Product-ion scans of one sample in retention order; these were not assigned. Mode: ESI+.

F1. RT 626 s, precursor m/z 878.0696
above 15% of base peak: 576.507 577.511 578.516 579.526 580.528 602.523 603.526 604.530 860.771
below 15%: 575.502 601.517 605.541 606.545 842.757

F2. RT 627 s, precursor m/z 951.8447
above 15% of base peak: 578.520 603.536 604.538 629.549 630.556 651.536 652.539 654.555 934.793
below 15%: 339.288 577.518 650.524 653.554 678.557

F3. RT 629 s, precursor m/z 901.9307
above 15% of base peak: 599.503 600.506 601.517 602.521 603.533 604.536 628.538 866.769 884.777
below 15%: 263.237 339.289 578.523 606.550 898.931

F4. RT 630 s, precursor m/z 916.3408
above 15% of base peak: 611.880 612.887 613.891 916.341
below 15%: 601.518 602.520 603.534 610.873 614.897 616.537 617.547 618.550

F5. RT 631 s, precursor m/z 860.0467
above 15% of base peak: 184.072 577.520 603.538
below 15%: 185.072 265.252 561.516 562.530 575.509 588.544 601.526 602.535 605.536 842.766 856.973

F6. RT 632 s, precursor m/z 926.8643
above 15% of base peak: 577.519 599.504 601.519 603.534 625.520 627.534 629.550 653.551 891.782 909.791
below 15%: 289.253 339.290 631.568 923.859

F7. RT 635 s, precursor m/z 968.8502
above 15% of base peak: 867.772 883.741 883.768 908.738 968.841
below 15%: 59.061 88.115 136.021 184.068 184.079 654.540 883.809 908.791

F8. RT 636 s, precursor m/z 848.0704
above 15% of base peak: 184.070 547.476 548.475 549.482 550.480 550.508 551.500 573.487 574.479 574.508 575.501 576.503 577.516 662.623

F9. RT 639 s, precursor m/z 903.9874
above 15% of base peak: 601.518 602.522 603.533 604.536 605.552 606.550 886.794
below 15%: 265.252 576.507 578.523 606.156 629.551 630.554 900.940

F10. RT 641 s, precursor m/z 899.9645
above 15% of base peak: 599.502 600.506 601.518 602.515 882.764
below 15%: 184.071 339.293 578.517 603.534 604.541 617.549 626.509 864.777 899.958

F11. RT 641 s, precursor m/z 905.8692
above 15% of base peak: 602.521 603.526 604.533 605.540 606.544 607.555 608.558 888.800
below 15%: 578.514 601.517 631.556 632.562 870.780 902.931

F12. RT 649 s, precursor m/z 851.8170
above 15% of base peak: 551.502 552.506 577.519 578.522
below 15%: 550.496 579.535

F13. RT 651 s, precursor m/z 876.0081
above 15% of base peak: 575.504 576.507 577.517 578.521 601.518 602.521 604.539 690.644 858.769
below 15%: 184.072 603.533 840.742

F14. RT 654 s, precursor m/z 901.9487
above 15% of base peak: 601.517 602.522 603.533 604.538 884.776
below 15%: 184.073 600.504 866.768

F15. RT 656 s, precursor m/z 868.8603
above 15% of base peak: 579.535 580.538 581.541

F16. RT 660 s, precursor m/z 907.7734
above 15% of base peak: 605.549 606.553 607.564 608.568 634.584
below 15%: 577.516 578.518 579.530 580.537 633.579 890.821 904.946

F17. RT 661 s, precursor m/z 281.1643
above 15% of base peak: 149.023 150.026 151.028 207.092 281.165
below 15%: 121.027 123.033 205.087 206.089

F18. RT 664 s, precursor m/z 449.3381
above 15% of base peak: 59.062 449.333

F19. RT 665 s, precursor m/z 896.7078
above 15% of base peak: 207.997 575.495 580.532 581.542 597.482 599.502 601.517 608.565 609.568 837.625 879.751
below 15%: 551.497 594.550 622.575

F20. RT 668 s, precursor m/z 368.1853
above 15% of base peak: 88.113 89.116
below 15%: 90.119 147.120 199.956 323.324

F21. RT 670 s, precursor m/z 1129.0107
above 15% of base peak: 575.496 855.740 1129.010
below 15%: 549.484 551.503 573.484 577.517 599.503 601.519 603.533 829.727 831.739 857.760 1111.982

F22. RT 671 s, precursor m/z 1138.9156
above 15% of base peak: 502.287 752.552 1138.913
below 15%: 339.289 459.245

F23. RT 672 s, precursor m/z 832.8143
above 15% of base peak: 535.543 559.548 832.809
below 15%: 184.076 239.235 257.246 533.529 561.567 691.655 717.680 745.485 774.544 815.778 815.811

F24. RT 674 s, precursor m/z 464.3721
above 15% of base peak: 74.097 464.368
below 15%: 88.116 339.347 343.020 431.092 446.241 447.130

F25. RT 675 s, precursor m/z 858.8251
above 15% of base peak: 184.072 559.541 561.562 673.599 858.838
below 15%: 545.514 585.557 587.507 601.485 601.531 675.531 775.518 855.969 856.002

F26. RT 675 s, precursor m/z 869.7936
above 15% of base peak: 184.071 207.994 572.460 573.497 580.532 581.540 582.536 613.542 662.639 684.610 809.678 810.632 811.588 867.026

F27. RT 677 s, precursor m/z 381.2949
above 15% of base peak: 102.127 103.131
below 15%: 60.082 149.023 279.152

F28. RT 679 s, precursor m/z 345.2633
above 15% of base peak: 262.982 285.170 309.247 328.080
below 15%: 88.115 155.032 181.014 226.996 229.095 266.958 295.223 304.145 328.187 328.207

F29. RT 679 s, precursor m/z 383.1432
above 15% of base peak: 301.140
below 15%: 383.147

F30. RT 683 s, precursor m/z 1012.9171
above 15% of base peak: 1012.924
below 15%: 573.481 601.521 627.538 629.535 685.620 687.628 713.642 715.662 741.674 894.708 977.909 991.863 995.905

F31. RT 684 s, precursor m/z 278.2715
above 15% of base peak: 98.976 149.023 158.012 205.085
below 15%: 121.029 176.025 218.031 218.070 236.172 243.125 260.164 261.157

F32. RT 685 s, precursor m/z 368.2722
above 15% of base peak: 88.112 89.116 368.269
below 15%: 90.119 102.092 102.130 199.963 323.311

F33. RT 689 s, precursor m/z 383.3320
above 15% of base peak: 301.140 383.330

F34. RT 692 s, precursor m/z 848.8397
above 15% of base peak: 549.488 551.503 575.502 577.517
below 15%: 547.475 549.560 575.576 576.498 577.591 603.536 663.620 831.756

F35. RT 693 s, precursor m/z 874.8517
above 15% of base peak: 575.504 577.517 601.520 603.532 689.644
below 15%: 184.073 573.487 575.575 576.507 603.604 839.750 857.760

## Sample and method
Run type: pooled QC
Data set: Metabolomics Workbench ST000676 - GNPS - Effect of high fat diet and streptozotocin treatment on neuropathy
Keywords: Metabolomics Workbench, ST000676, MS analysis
